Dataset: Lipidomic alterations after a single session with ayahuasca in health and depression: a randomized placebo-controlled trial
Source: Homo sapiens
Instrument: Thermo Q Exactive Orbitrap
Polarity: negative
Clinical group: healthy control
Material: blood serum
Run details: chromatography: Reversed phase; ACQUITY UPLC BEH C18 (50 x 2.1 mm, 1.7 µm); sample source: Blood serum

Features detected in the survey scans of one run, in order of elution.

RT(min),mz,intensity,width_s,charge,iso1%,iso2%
13.33,523.3313,2.2e5,6,-,-,-
13.33,158.1267,2.1e5,9,-,-,-
13.33,628.0221,1.5e5,7,-,-,-
13.34,209.0043,3.9e5,18,-,-,-
13.34,613.0020,2.6e5,11,-,-,-
13.34,437.0274,2.4e5,9,-,-,-
13.34,623.9754,2.4e5,17,-,-,-
13.34,543.2837,1.9e5,16,-,-,-
13.34,704.0081,1.8e5,5,-,-,-
13.34,126.9051,1.7e5,13,-,-,-
13.36,546.0190,3.7e5,13,-,-,-
13.36,412.9503,2.6e5,12,-,-,-
13.36,140.9722,2.2e5,23,-,-,-
13.37,206.9804,3.5e5,16,-,-,-
13.37,193.9620,3.5e5,33,-,-,-
13.37,412.8962,1.7e5,9,-,-,-
13.38,516.9352,3.8e5,11,-,-,-
13.38,342.9490,3.7e5,11,-,-,-
13.38,129.9758,2.7e5,16,-,-,-
13.38,183.0330,2.6e5,15,-,-,-
13.38,264.1606,2.6e5,12,-,-,-
13.38,205.9620,2.6e5,13,-,-,-
13.38,260.9461,2.2e5,11,-,-,-
13.39,188.9718,3.8e5,7,-,-,-
13.39,434.9479,3.8e5,18,-,-,-
13.39,650.9507,3.5e5,13,-,-,-
13.39,519.0311,3.0e5,17,-,-,-
13.39,386.9831,2.1e5,10,-,-,-
13.39,301.1657,1.7e5,5,-,-,-
13.39,516.9850,1.4e5,6,-,-,-
13.41,208.9347,3.7e5,14,-,-,-
13.41,610.9949,3.4e5,12,-,-,-
13.41,157.0355,3.1e5,13,-,-,-
13.41,385.0021,3.0e5,22,-,-,-
13.41,351.0159,2.9e5,12,-,-,-
13.41,418.9688,2.3e5,17,-,-,-
13.41,467.2869,1.9e5,6,-,-,-
13.41,488.9363,1.7e5,6,-,-,-
13.41,418.9351,1.6e5,8,-,-,-
13.41,122.0328,1.4e5,6,-,-,-
13.42,221.9993,3.9e5,23,-,-,-
13.42,258.9842,3.7e5,20,-,-,-
13.42,213.0768,3.6e5,15,-,-,-
13.42,361.9797,3.3e5,10,-,-,-
13.42,502.9886,2.7e5,12,-,-,-
13.42,462.9690,2.7e5,9,-,-,-
13.42,256.9460,2.3e5,10,-,-,-
13.42,135.0452,2.2e5,6,-,-,-
13.42,371.2075,2.0e5,23,-,-,-
13.42,433.0191,2.0e5,8,-,-,-
13.42,403.1972,1.9e5,21,-,-,-
13.42,260.9815,1.9e5,5,-,-,-
13.43,552.9701,3.8e5,12,-,-,-
13.43,580.9702,3.6e5,10,-,-,-
13.43,814.9443,3.4e5,10,-,-,-
13.43,492.9608,3.2e5,16,-,-,-
13.43,516.9514,3.0e5,12,-,-,-
13.43,189.9795,3.0e5,21,-,-,-
13.43,569.9502,3.0e5,6,-,-,-
13.43,510.9178,3.0e5,12,-,-,-
13.43,560.9886,2.8e5,12,-,-,-
13.43,452.9402,2.8e5,4,-,-,-
13.43,270.9749,2.2e5,8,-,-,-
13.44,541.0026,3.6e5,12,-,-,-
13.44,336.9667,3.4e5,15,-,-,-
13.44,748.9195,3.1e5,9,-,-,-
13.44,498.9663,3.1e5,13,-,-,-
13.44,692.9981,3.0e5,9,-,-,-
13.44,255.9489,2.7e5,13,-,-,-
13.44,832.9116,2.5e5,14,-,-,-
13.44,750.9103,2.4e5,4,-,-,-
13.46,366.0334,3.2e5,20,-,-,-
13.46,601.0058,3.1e5,9,-,-,-
13.46,365.1371,2.3e5,14,-,-,-
13.46,683.0088,2.2e5,9,-,-,-
13.46,127.9965,1.8e5,19,-,-,-
13.46,159.0148,1.7e5,6,-,-,-
13.47,363.0075,3.6e5,12,-,-,-
13.47,344.0384,3.5e5,11,-,-,-
13.47,764.9751,2.8e5,7,-,-,-
13.47,617.9586,2.7e5,12,-,-,-
13.47,276.9312,2.7e5,9,-,-,-
13.47,409.1632,2.5e5,12,-,-,-
13.47,393.1692,1.8e5,6,-,-,-
13.48,518.9656,3.7e5,10,-,-,-
13.48,204.0264,3.6e5,22,-,-,-
13.48,830.9219,3.4e5,9,-,-,-
13.48,525.0189,3.3e5,7,-,-,-
13.48,732.9464,3.1e5,9,-,-,-
13.48,509.0050,2.6e5,13,-,-,-
13.48,763.0123,2.5e5,15,-,-,-
13.48,503.0251,2.4e5,8,-,-,-
13.48,630.9583,2.4e5,6,-,-,-
13.48,425.0404,2.4e5,14,-,-,-
13.48,606.0258,2.2e5,6,-,-,-
13.48,536.2715,1.9e5,15,-,-,-
13.49,738.9582,3.9e5,9,-,-,-
13.49,785.0070,3.8e5,14,-,-,-
13.49,636.9748,2.7e5,13,-,-,-
13.49,361.9895,2.7e5,18,-,-,-
13.49,317.1968,2.5e5,5,-,-,-
13.49,912.9233,2.5e5,6,-,-,-
13.49,459.2600,2.5e5,21,-,-,-
13.49,194.9280,2.0e5,5,-,-,-
13.49,301.1657,1.8e5,15,-,-,-
13.49,168.0301,1.7e5,9,-,-,-
13.50,259.1553,2.4e5,14,-,-,-
13.50,508.9365,2.3e5,8,-,-,-
13.50,351.9512,2.3e5,8,-,-,-
13.52,618.9771,3.8e5,11,-,-,-
13.52,524.0229,3.7e5,14,-,-,-
13.52,542.9916,3.0e5,15,-,-,-
13.52,257.1393,2.7e5,7,-,-,-
13.52,377.9893,2.5e5,4,-,-,-
13.52,779.9942,2.2e5,9,-,-,-
13.52,700.9799,1.9e5,10,-,-,-
13.52,704.0072,1.5e5,4,-,-,-
13.52,198.1134,1.4e5,14,-,-,-
13.53,345.0343,3.7e5,11,-,-,-
13.53,860.9930,2.7e5,9,-,-,-
13.53,421.0510,2.2e5,9,-,-,-
13.53,131.0712,2.2e5,18,-,-,-
13.53,391.1975,2.0e5,10,-,-,-
13.53,354.0137,1.7e5,4,-,-,-
13.53,470.2794,1.6e5,5,-,-,-
13.53,301.1293,1.5e5,5,-,-,-
13.54,489.2707,2.3e5,11,-,-,-
13.54,275.1500,2.2e5,7,-,-,-
13.54,411.1786,1.4e5,8,-,-,-
13.55,216.9858,3.7e5,13,-,-,-
13.55,234.9756,2.6e5,16,-,-,-
13.55,403.2336,1.8e5,7,-,-,-
13.55,186.1136,1.1e5,7,-,-,-
13.56,217.0202,3.4e5,15,-,-,-
13.56,661.5474,3.0e5,7,-,-,-
13.56,353.1374,2.2e5,4,-,-,-
13.56,473.2756,2.1e5,14,-,-,-
13.56,387.1661,1.7e5,12,-,-,-
13.56,423.1793,1.6e5,16,-,-,-
13.56,417.2497,1.6e5,9,-,-,-
13.56,838.9987,1.6e5,7,-,-,-
13.56,361.2231,1.6e5,10,-,-,-
13.56,465.2258,1.3e5,9,-,-,-
13.58,333.1556,2.1e5,15,-,-,-
13.58,125.9000,1.9e5,7,-,-,-
13.58,433.2080,1.8e5,7,-,-,-
13.58,226.1450,1.6e5,18,-,-,-
13.58,422.9353,1.5e5,13,-,-,-
13.59,227.1291,1.8e5,11,-,-,-
13.59,163.0400,1.7e5,7,-,-,-
13.59,467.2053,1.6e5,4,-,-,-
13.59,229.1077,1.3e5,13,-,-,-
13.60,217.0245,1.7e5,11,-,-,-
13.60,478.2292,1.7e5,7,-,-,-
13.63,429.2494,2.4e5,14,-,-,-
13.63,315.1811,1.9e5,6,-,-,-
13.63,429.2127,1.9e5,13,-,-,-
13.63,494.2247,1.9e5,8,-,-,-
13.63,671.5780,1.8e5,6,-,-,-
13.63,245.1031,1.5e5,6,-,-,-
13.63,433.2440,1.4e5,7,-,-,-
13.63,373.2231,1.2e5,8,-,-,-
13.63,419.2291,1.1e5,9,-,-,-
13.63,188.0103,1.1e5,7,-,-,-
13.63,457.2815,8.3e4,6,-,-,-
13.64,415.2336,2.7e5,14,-,-,-
13.64,393.1689,1.5e5,6,-,-,-
13.64,317.1968,1.3e5,7,-,-,-
13.64,457.2445,1.2e5,9,-,-,-
13.64,200.9492,8.9e4,5,-,-,-
13.65,141.0113,3.7e5,15,-,-,-
13.65,541.3231,2.2e5,7,-,-,-
13.65,449.0977,2.0e5,17,-,-,-
13.65,531.3172,1.7e5,11,-,-,-
13.65,539.3458,1.6e5,7,-,-,-
13.65,461.2393,1.4e5,9,-,-,-
13.65,159.0150,1.1e5,7,-,-,-
13.66,510.3288,1.9e5,6,-,-,-
13.66,514.9537,1.6e5,8,-,-,-
13.66,371.1714,1.4e5,7,-,-,-
13.66,141.0243,1.3e5,10,-,-,-
13.67,136.8630,2.9e5,12,-,-,-
13.67,682.9720,1.5e5,4,-,-,-
13.67,473.2389,1.2e5,7,-,-,-
13.67,313.1297,9.0e4,7,-,-,-
13.67,232.9979,7.6e4,8,-,-,-
13.69,209.0042,1.1e5,8,-,-,-
13.69,237.9927,1.0e5,5,-,-,-
13.69,287.1865,8.1e4,7,-,-,-
13.70,202.9969,3.8e5,15,-,-,-
13.70,475.2546,1.2e5,9,-,-,-
13.70,224.0231,1.2e5,10,-,-,-
13.70,240.0589,9.6e4,6,-,-,-
13.71,125.9003,2.8e5,11,-,-,-
13.71,173.0818,2.3e5,7,-,-,-
13.71,438.9678,1.2e5,5,-,-,-
13.71,285.9940,8.7e4,9,-,-,-
13.72,241.0387,8.2e4,11,-,-,-
13.72,434.9326,6.8e4,7,-,-,-
13.74,247.0136,2.2e5,12,-,-,-
13.74,171.0275,1.3e5,7,-,-,-
13.74,298.2469,1.2e5,15,-,-,-
13.74,197.0438,8.9e4,8,-,-,-
13.75,174.0019,2.5e5,6,-,-,-
13.75,149.0607,9.1e4,11,-,-,-
13.75,141.0921,9.1e4,9,-,-,-
13.75,311.2229,8.2e4,7,-,-,-
13.76,178.9631,3.3e5,7,-,-,-
13.76,141.0123,2.2e5,10,-,-,-
13.76,282.9484,2.1e5,5,-,-,-
13.76,516.9227,1.9e5,3,-,-,-
13.76,440.9370,1.8e5,5,-,-,-
13.76,674.9124,1.3e5,4,-,-,-
13.76,197.1182,7.8e4,7,-,-,-
13.77,434.9199,3.5e5,4,-,-,-
13.77,358.9345,3.2e5,7,-,-,-
13.77,148.9701,2.3e5,10,-,-,-
13.77,178.9506,1.5e5,4,-,-,-
13.77,292.9053,1.1e5,4,-,-,-
13.77,260.9537,9.8e4,6,-,-,-
13.77,320.9965,7.2e4,5,-,-,-
13.77,137.0356,6.7e4,6,-,-,-
13.79,117.0194,2.6e5,7,-,-,-
13.79,230.0279,7.3e4,7,-,-,-
13.79,374.9083,6.6e4,4,-,-,-
13.80,251.1483,6.3e4,5,-,-,-
13.81,197.9630,1.9e5,13,-,-,-
13.81,257.2122,8.0e4,4,-,-,-
13.81,256.9456,7.8e4,8,-,-,-
13.81,311.2953,7.2e4,7,-,-,-
13.81,201.9970,7.1e4,4,-,-,-
13.82,237.9927,7.4e4,6,-,-,-
13.82,433.2076,7.3e4,5,-,-,-
13.83,147.9630,9.6e4,15,-,-,-
13.83,412.8953,5.9e4,7,-,-,-
13.85,309.0319,6.9e4,7,-,-,-
13.85,214.1894,6.5e4,9,-,-,-
13.85,363.2027,6.3e4,4,-,-,-
13.86,311.2592,1.0e5,7,-,-,-
13.86,165.0557,6.4e4,3,-,-,-
13.87,285.1346,5.9e4,5,-,-,-
13.88,402.9960,8.2e4,7,-,-,-
13.88,355.1764,6.9e4,4,-,-,-
13.88,193.0869,6.7e4,10,-,-,-
13.88,233.1029,6.4e4,4,-,-,-
13.90,198.1136,7.1e4,7,-,-,-
13.95,112.0016,7.1e4,8,-,-,-
